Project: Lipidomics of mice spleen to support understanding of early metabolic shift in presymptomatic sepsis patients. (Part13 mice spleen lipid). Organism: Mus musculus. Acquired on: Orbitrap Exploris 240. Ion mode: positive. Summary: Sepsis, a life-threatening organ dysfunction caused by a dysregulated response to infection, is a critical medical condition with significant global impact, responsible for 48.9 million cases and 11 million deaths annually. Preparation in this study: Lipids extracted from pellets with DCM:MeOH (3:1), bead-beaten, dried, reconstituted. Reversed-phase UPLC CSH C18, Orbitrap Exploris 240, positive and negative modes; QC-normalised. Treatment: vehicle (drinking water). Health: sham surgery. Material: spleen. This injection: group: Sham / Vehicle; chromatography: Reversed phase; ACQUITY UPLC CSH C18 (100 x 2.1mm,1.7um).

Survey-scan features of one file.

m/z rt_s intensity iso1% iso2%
909.278 813 9.6e5 - -
910.281 813 9.2e5 - -
685.436 813 9.1e5 - -
760.586 813 4.8e5 - -
388.254 813 2.8e5 - -
1007.344 814 1.3e6 - -
990.243 814 8.9e5 - -
890.231 814 8.3e5 - -
1039.321 815 2.4e6 - -
1038.319 815 2.2e6 - -
891.234 815 9.1e5 - -
756.590 815 6.3e5 - -
828.692 815 6.0e5 - -
668.619 815 4.5e5 - -
893.300 815 2.5e6 75 33
892.298 815 2.2e6 - -
876.685 815 2.2e6 - -
903.656 815 1.5e6 - -
826.668 815 1.5e6 - -
806.605 816 2.7e6 52 -
800.653 816 1.7e6 - -
1371.363 816 1.7e6 72 -
227.449 816 1.0e6 - -
1374.362 816 7.7e5 - -
624.236 816 6.0e5 - -
824.613 817 2.5e6 61 29
355.070 817 2.3e6 37 -
1173.340 817 2.2e6 - -
1187.352 817 2.2e6 - -
299.062 817 2.2e6 - -
1111.290 817 2.1e6 96 93
268.979 817 2.0e6 - -
285.010 817 1.8e6 - -
1148.109 817 1.8e6 - -
972.733 817 1.8e6 - -
360.029 817 1.5e6 - -
1161.343 817 1.3e6 - -
836.169 817 1.2e6 - -
286.587 817 1.1e6 - -
286.837 817 1.1e6 - -
287.086 817 1.0e6 - -
429.089 817 8.9e5 - -
838.628 817 8.1e5 - -
371.102 817 7.7e5 - -
897.637 817 7.7e5 - -
1172.343 817 7.1e5 - -
287.336 817 6.9e5 - -
1160.341 817 6.1e5 - -
359.028 817 2.6e6 - -
1131.300 817 1.0e6 - -
1254.282 817 1.0e6 - -
225.043 817 8.9e5 - -
308.026 817 8.3e5 - -
1252.283 818 2.5e6 - -
1405.180 818 1.2e6 - -
801.656 818 7.1e5 - -
982.330 819 1.2e6 - -
688.608 819 8.1e5 - -
814.285 819 2.6e6 77 54
693.565 819 1.9e6 47 -
980.334 819 1.1e6 - -
1119.225 819 9.8e5 72 -
817.193 819 9.1e5 80 81
732.589 819 8.9e5 - -
625.517 819 8.5e5 - -
1298.343 819 7.7e5 - -
1118.225 819 7.6e5 - -
313.274 819 7.5e5 - -
1000.288 819 3.8e5 - -
1300.339 819 3.7e5 - -
834.610 819 2.4e5 - -
680.481 820 2.3e6 54 17
1163.282 820 1.1e6 116 73
659.483 820 6.0e5 52 -
628.587 820 5.6e5 - -
371.240 820 4.9e5 - -
1175.283 820 4.3e5 - -
614.571 820 4.0e5 - -
228.105 820 2.9e5 - -
1158.181 820 2.8e5 - -
1115.354 820 2.8e5 - -
640.587 820 2.7e5 - -
424.363 820 2.3e5 - -
684.239 820 2.6e6 - -
685.240 820 1.9e6 68 30
651.532 820 1.6e6 48 -
646.577 820 1.4e6 54 -
1132.274 820 1.2e6 98 -
629.551 820 8.8e5 49 -
1176.286 820 8.4e5 115 108
667.506 820 7.6e5 - -
1220.039 820 4.2e5 88 -
1288.269 820 3.3e5 63 -
1346.239 820 2.4e5 - -
696.650 820 2.3e5 - -
1208.283 821 3.7e5 118 101
1343.335 821 3.3e5 - -
1207.296 821 3.0e5 - -
1267.260 821 2.5e5 117 -
1206.294 821 2.4e5 - -
831.591 821 2.4e5 - -
1386.193 822 2.5e6 131 -
842.664 822 2.2e6 61 18
1442.256 822 1.8e6 132 -
882.698 822 3.5e5 66 -
846.622 822 2.3e5 83 -
884.710 822 2.3e5 - -
782.607 822 1.7e6 52 12
617.512 822 1.3e6 45 -
612.557 822 8.4e5 57 -
756.591 822 6.1e5 50 -
839.700 822 6.1e5 64 -
633.486 822 5.9e5 40 -
1414.222 822 4.2e5 110 -
1429.234 822 4.1e5 105 75
804.589 822 3.2e5 - -
677.548 822 2.6e5 - -
808.623 823 3.4e5 - -
892.679 824 2.4e6 57 17
771.638 824 4.5e5 - -
613.462 824 3.8e5 - -
1296.143 824 2.6e6 - -
683.501 824 2.5e6 43 16
708.512 824 2.3e6 44 -
950.324 824 1.2e6 88 -
1324.172 824 8.9e5 113 -
704.618 824 6.6e5 45 -
1338.189 824 6.2e5 106 -
964.334 824 5.5e5 69 -
978.354 824 3.3e5 94 -
1319.073 824 2.7e5 - -
686.552 824 2.6e5 - -
866.664 825 1.3e6 52 -
909.280 825 4.4e5 89 -
693.565 826 2.6e6 40 11
688.611 826 1.5e6 45 58
1447.160 826 1.1e6 106 92
947.198 826 9.6e5 54 35
945.200 826 9.5e5 - -
946.201 826 9.4e5 - -
930.218 826 8.9e5 - -
931.220 826 8.9e5 49 32
929.223 826 7.9e5 - -
1446.159 826 7.6e5 - -
653.572 826 5.3e5 49 -
908.280 826 4.5e5 - -
828.648 826 3.1e5 - -
819.191 826 2.9e5 - -
730.656 826 2.3e5 - -
1266.340 826 2.2e5 - -
889.233 826 1.4e6 86 72
1132.273 826 9.1e5 107 -
1025.218 826 3.4e5 - -
817.193 826 3.4e5 - -
1244.176 826 3.4e5 - -
818.193 826 3.3e5 - -
730.352 826 2.9e5 - -
1023.217 826 2.9e5 99 -
744.672 826 2.7e5 - -
706.496 826 2.4e5 - -
1042.225 826 2.3e5 - -
746.326 827 6.1e5 36 -
526.431 827 3.4e5 - -
725.397 827 2.7e5 - -
1114.316 828 4.6e5 109 -
758.606 828 3.4e5 - -
1222.329 828 2.2e5 116 -
1059.257 828 1.9e6 100 61
1058.256 828 1.8e6 - -
224.128 828 3.7e5 - -
642.580 829 1.3e6 48 -
852.685 829 5.2e5 51 -
1207.322 829 2.7e5 - -
694.691 829 2.6e5 - -
616.564 830 2.5e6 47 9
620.598 830 1.7e6 45 -
576.572 830 1.6e6 38 -
868.679 830 1.6e6 60 19
667.671 830 1.2e6 41 -
774.602 830 8.2e5 51 -
1372.161 830 5.3e5 74 -
632.538 830 4.4e5 37 -
1427.227 830 3.7e5 122 -
1370.164 830 2.8e5 118 -
603.591 830 2.4e5 - -
1086.161 830 2.3e6 - -
848.638 830 1.6e6 46 -
1204.240 830 1.4e6 90 99
1218.255 830 1.1e6 106 108
1142.221 830 9.3e5 90 82
1257.105 830 7.6e5 110 -
1102.316 830 6.1e5 - -
883.771 830 6.0e5 42 -
869.756 830 5.9e5 60 -
837.681 830 4.9e5 49 -
900.651 830 3.3e5 57 -
1245.135 830 2.7e5 - -
1197.139 830 2.3e5 117 -
1264.207 831 2.5e6 116 -
1278.222 831 2.3e6 121 -
